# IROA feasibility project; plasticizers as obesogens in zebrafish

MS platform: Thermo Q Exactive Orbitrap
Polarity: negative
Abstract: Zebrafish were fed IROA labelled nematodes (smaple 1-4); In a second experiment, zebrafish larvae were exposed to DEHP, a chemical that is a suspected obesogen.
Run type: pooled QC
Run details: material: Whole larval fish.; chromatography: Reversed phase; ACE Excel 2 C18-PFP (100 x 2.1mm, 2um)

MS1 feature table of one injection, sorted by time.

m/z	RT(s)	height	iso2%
375.166	624	2.0e5	4
464.303	624	1.3e5	6
455.156	624	1.0e5	-
333.206	624	7.0e4	-
193.087	624	9.0e4	-
112.989	624	6.7e4	-
83.024	624	7.2e4	-
511.290	625	5.0e5	6
211.098	626	1.0e5	-
421.059	626	1.8e5	6
199.097	626	1.3e5	-
215.458	627	1.2e5	-
214.805	627	6.4e4	-
248.129	627	4.0e5	-
223.097	627	3.3e5	-
305.098	627	2.7e5	-
381.189	627	7.7e4	-
299.080	627	3.5e5	-
453.246	627	3.0e5	-
475.229	627	1.5e5	-
197.118	627	1.4e5	-
469.212	627	9.2e4	-
313.105	627	8.7e4	-
225.076	627	7.6e4	-
214.795	627	6.4e4	-
251.105	627	1.3e5	36
605.277	628	1.9e5	12
160.842	628	1.1e5	-
378.102	628	9.9e4	-
162.839	628	9.7e4	-
735.323	628	2.3e5	19
370.155	628	2.3e5	-
757.306	628	1.3e5	19
96.959	628	1.3e5	-
425.116	628	1.1e5	40
497.117	628	1.0e5	-
832.469	628	9.0e4	28
469.225	628	8.4e4	-
532.289	628	6.8e4	-
503.132	629	9.8e4	-
439.246	629	7.3e4	-
449.277	629	1.8e5	-
287.151	629	4.1e5	1
295.117	629	2.7e5	-
253.108	630	2.3e5	-
171.103	630	4.8e5	-
239.091	630	9.3e4	-
259.155	631	1.3e5	-
157.087	631	1.1e5	-
201.150	631	1.2e5	-
627.375	632	1.1e5	-
239.129	632	4.8e5	1
113.989	632	9.8e4	-
287.139	632	1.7e5	-
329.233	632	1.4e5	-
298.177	632	1.1e5	-
89.024	632	1.0e5	-
130.066	632	7.1e4	-
104.954	632	6.9e4	-
204.067	633	4.0e5	-
181.087	633	2.3e5	-
332.113	633	1.0e5	-
498.290	633	4.5e5	9
333.120	633	6.7e4	-
165.092	633	1.1e5	-
173.118	633	1.7e5	-
89.024	633	1.0e5	-
299.149	634	9.3e4	-
624.338	634	1.4e5	9
83.024	634	1.0e5	-
251.128	635	6.5e4	-
310.164	635	1.7e5	5
185.118	635	8.3e4	-
273.134	635	6.4e4	-
449.277	636	2.0e5	6
146.939	636	1.1e5	-
210.040	636	6.8e4	-
359.207	637	8.3e4	-
287.151	637	2.7e5	2
183.103	637	7.0e4	-
339.142	637	7.0e4	-
241.144	638	2.6e5	-
199.097	638	1.6e5	-
505.151	638	7.7e4	5
427.133	638	7.3e4	40
499.132	638	7.1e4	-
739.358	638	6.7e4	20
465.191	638	6.4e4	-
225.150	638	4.3e5	1
446.292	638	7.0e4	-
431.228	639	1.8e5	5
345.154	639	1.0e5	-
169.087	639	8.2e4	-
516.294	639	7.9e4	4
236.129	639	9.0e4	-
381.154	640	1.1e5	-
190.928	641	1.3e5	-
335.124	641	1.1e5	-
140.986	641	6.6e4	-
254.093	641	1.8e5	-
265.131	641	1.2e5	-
180.973	641	1.7e5	-
248.960	641	1.2e5	-
357.155	641	6.4e4	-
471.240	642	1.5e5	11
182.119	642	3.5e5	-
112.999	643	7.3e4	-
425.178	643	6.8e4	-
254.623	643	4.9e5	-
510.252	644	4.8e5	11
403.128	644	3.2e5	-
92.007	644	1.0e5	-
273.642	644	4.0e5	-
637.318	644	2.1e5	-
865.492	644	1.2e5	-
71.049	644	1.0e5	-
274.150	644	8.9e4	-
410.149	644	7.4e4	-
125.097	644	3.4e5	-
272.694	644	2.7e5	-
371.146	644	1.3e5	-
319.177	644	1.2e5	-
431.228	644	3.6e5	-
271.155	644	2.0e5	-
106.041	644	1.8e5	-
631.298	644	1.6e5	-
859.479	644	7.2e4	-
109.040	644	6.7e4	-
381.153	644	3.0e5	-
227.129	644	2.1e5	-
358.149	644	1.6e5	-
317.176	644	1.5e5	-
287.611	645	7.6e4	-
187.134	645	1.2e5	-
373.094	645	6.7e4	-
409.144	645	3.0e5	-
465.249	645	2.9e5	-
241.072	645	1.5e5	-
222.113	646	2.9e5	-
287.150	646	3.0e5	-
417.213	646	1.0e5	-
499.290	646	2.7e5	-
225.150	646	8.4e4	-
399.221	646	1.4e5	9
199.097	646	1.2e5	-
89.024	646	1.0e5	-
241.144	646	1.0e5	-
209.082	647	1.1e5	-
329.196	647	1.0e5	-
242.943	648	1.9e5	-
102.956	648	1.8e5	-
164.927	648	1.1e5	-
129.976	648	9.0e4	-
158.979	648	7.3e4	-
427.214	648	3.0e5	9
180.973	648	1.8e5	-
104.954	648	6.9e4	-
248.960	649	1.2e5	-
146.961	649	8.5e4	-
443.157	649	6.5e4	-
245.081	649	9.1e4	-
465.248	650	3.9e5	5
341.156	650	2.8e5	-
497.275	650	1.1e5	-
417.213	651	7.9e4	-
437.054	651	1.6e5	7
301.166	652	3.5e5	-
294.620	652	1.4e5	-
204.067	652	4.6e5	-
381.154	652	3.9e5	3
84.081	652	8.1e4	-
399.222	652	1.2e5	-
313.120	652	1.1e5	-
229.144	653	1.5e5	-
229.061	653	1.4e5	-
157.064	653	2.2e5	-
303.134	653	1.8e5	-
333.146	653	1.3e5	-
443.157	653	1.3e5	-
551.256	653	1.5e5	-
84.081	653	1.4e5	-
276.145	653	1.0e5	-
328.116	653	1.0e5	-
156.271	653	1.0e5	-
403.197	653	6.6e4	-
288.099	653	3.5e5	-
360.098	653	2.8e5	-
736.401	653	2.0e5	-
290.094	653	1.2e5	-
266.116	653	1.1e5	-
199.097	653	4.6e5	-
366.115	653	3.2e5	-
251.128	654	2.3e5	-
155.861	654	7.5e4	-
315.117	654	1.6e5	-
427.214	654	6.6e4	-
341.157	654	1.1e5	-
316.119	654	6.8e4	-
196.025	656	8.5e4	-
257.139	656	8.1e4	-
